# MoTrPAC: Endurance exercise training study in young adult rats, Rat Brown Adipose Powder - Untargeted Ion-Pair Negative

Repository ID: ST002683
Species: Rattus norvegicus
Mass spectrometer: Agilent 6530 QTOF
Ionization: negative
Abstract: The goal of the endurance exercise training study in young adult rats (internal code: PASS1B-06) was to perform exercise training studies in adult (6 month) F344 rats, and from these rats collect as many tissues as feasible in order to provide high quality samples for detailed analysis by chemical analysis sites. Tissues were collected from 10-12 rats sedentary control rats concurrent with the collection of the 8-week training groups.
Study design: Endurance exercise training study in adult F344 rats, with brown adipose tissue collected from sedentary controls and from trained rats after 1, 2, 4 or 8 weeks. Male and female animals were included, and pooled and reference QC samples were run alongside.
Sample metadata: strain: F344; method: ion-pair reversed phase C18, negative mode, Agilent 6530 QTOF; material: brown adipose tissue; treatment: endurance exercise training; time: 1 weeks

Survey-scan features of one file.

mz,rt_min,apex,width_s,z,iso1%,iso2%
633.126,9.05,1.3e5,8,1,26,14
649.094,9.05,1.5e4,8,1,30,21
611.145,9.07,1.6e6,6,1,26,13
554.122,9.12,3.0e4,4,1,23,11
822.180,9.13,7.0e4,3,1,29,17
1033.216,9.13,2.2e4,3,-,-,-
632.102,9.20,8.0e5,8,1,17,5
843.138,9.20,6.1e5,8,1,21,7
1054.173,9.20,3.6e5,9,1,27,7
501.031,9.20,1.4e5,8,1,13,4
1159.691,9.20,9.7e4,8,1,31,6
948.655,9.20,9.2e4,8,1,24,3
1054.674,9.20,6.5e4,8,2,150,-
1160.192,9.20,6.3e4,8,1,19,-
949.156,9.20,4.6e4,8,1,16,3
614.090,9.20,4.3e4,8,1,18,-
825.126,9.20,3.7e4,9,1,24,7
712.067,9.20,3.0e4,8,1,17,7
176.936,9.20,2.3e4,9,-,-,-
1036.162,9.20,1.4e4,10,1,27,10
421.065,9.22,5.6e5,9,1,11,3
289.995,9.22,9.9e4,9,1,7,3
96.970,9.22,3.2e4,10,-,-,-
843.640,9.22,2.0e4,7,-,-,-
1194.864,9.22,1.8e4,7,1,35,-
1195.199,9.22,1.6e4,6,1,19,-
1124.519,9.22,1.2e4,6,1,33,-
210.029,9.23,1.2e5,11,1,6,2
78.959,9.23,8.6e4,11,-,-,-
403.054,9.23,1.6e4,9,1,14,-
192.018,9.25,1.6e4,11,-,-,-
1170.681,9.27,2.0e4,6,1,31,9
1065.163,9.27,1.8e4,6,1,30,7
959.646,9.27,1.5e4,6,1,30,-
1171.183,9.27,1.2e4,6,1,19,-
1065.665,9.27,1.1e4,6,1,18,-
865.117,9.28,7.0e4,6,1,21,6
1076.153,9.28,6.5e4,6,1,27,9
654.082,9.30,4.3e4,7,1,17,5
443.046,9.30,2.1e4,8,1,13,-
1098.135,9.30,1.5e4,5,1,33,12
887.099,9.32,1.3e4,5,1,27,8
676.063,9.32,1.1e4,4,1,12,-
613.140,9.33,1.4e5,5,1,24,6
824.176,9.33,1.3e4,5,-,-,-
604.070,9.35,5.8e4,6,1,22,-
815.106,9.35,1.2e4,4,1,27,-
798.066,9.37,1.5e4,6,1,25,8
565.049,9.38,2.9e5,7,1,16,4
587.030,9.38,1.7e4,7,1,23,6
133.014,9.38,1.3e4,6,1,8,-
1172.131,9.40,3.4e4,5,1,36,15
606.076,9.42,1.1e6,7,1,20,5
1194.111,9.42,1.3e4,6,1,37,18
628.057,9.43,6.8e4,7,1,22,6
839.092,9.43,3.0e4,7,1,23,8
535.037,9.47,1.7e4,6,1,18,6
588.075,9.55,4.2e4,6,1,21,8
146.966,9.55,1.6e4,19,-,-,-
665.024,9.65,1.2e4,7,1,18,-
558.065,9.67,3.8e5,6,1,19,4
643.042,9.67,3.3e4,6,1,16,5
1117.136,9.67,2.4e4,5,1,39,13
1139.119,9.67,2.0e4,5,1,36,13
580.047,9.67,1.9e4,7,1,25,6
665.066,9.67,1.7e4,6,1,21,12
791.083,9.67,1.1e4,6,1,27,-
442.018,9.73,1.5e4,7,1,18,-
402.996,9.73,1.2e4,6,1,14,-
620.022,9.78,1.5e4,6,1,17,-
827.046,9.78,1.1e4,4,1,23,6
742.070,9.80,1.6e5,6,1,25,6
357.090,9.80,6.2e4,6,1,13,6
862.019,9.80,1.1e4,5,1,37,-
840.037,9.82,6.0e4,4,1,27,13
455.058,9.82,1.7e4,5,1,22,15
938.005,9.82,1.6e4,4,1,29,19
959.986,9.82,1.2e4,4,1,26,18
96.961,9.83,1.7e4,8,-,-,-
882.036,9.85,2.2e4,4,1,26,-
762.087,9.87,8.0e4,6,1,26,-
784.069,9.87,4.0e4,6,1,30,-
664.120,9.88,1.3e6,6,1,26,6
686.101,9.88,5.8e4,6,1,24,5
1004.116,9.88,3.0e4,5,1,35,12
1026.097,9.88,1.0e4,5,1,34,-
1091.148,9.92,1.2e5,6,1,39,12
338.989,9.92,3.2e4,6,1,9,-
1113.130,9.92,3.0e4,6,1,37,14
523.990,9.92,1.6e4,7,1,15,-
426.023,9.93,7.4e5,7,1,13,3
572.081,9.93,6.6e4,6,1,22,6
766.019,9.93,6.1e4,5,1,23,7
788.001,9.93,1.5e4,6,1,18,8
1193.049,9.93,1.4e4,6,1,38,16
542.070,9.93,1.2e4,7,1,21,-
853.053,9.95,2.8e5,7,1,25,7
875.034,9.95,6.0e4,8,1,27,8
511.000,9.95,4.2e4,9,1,19,6
448.005,9.95,2.9e4,8,1,13,3
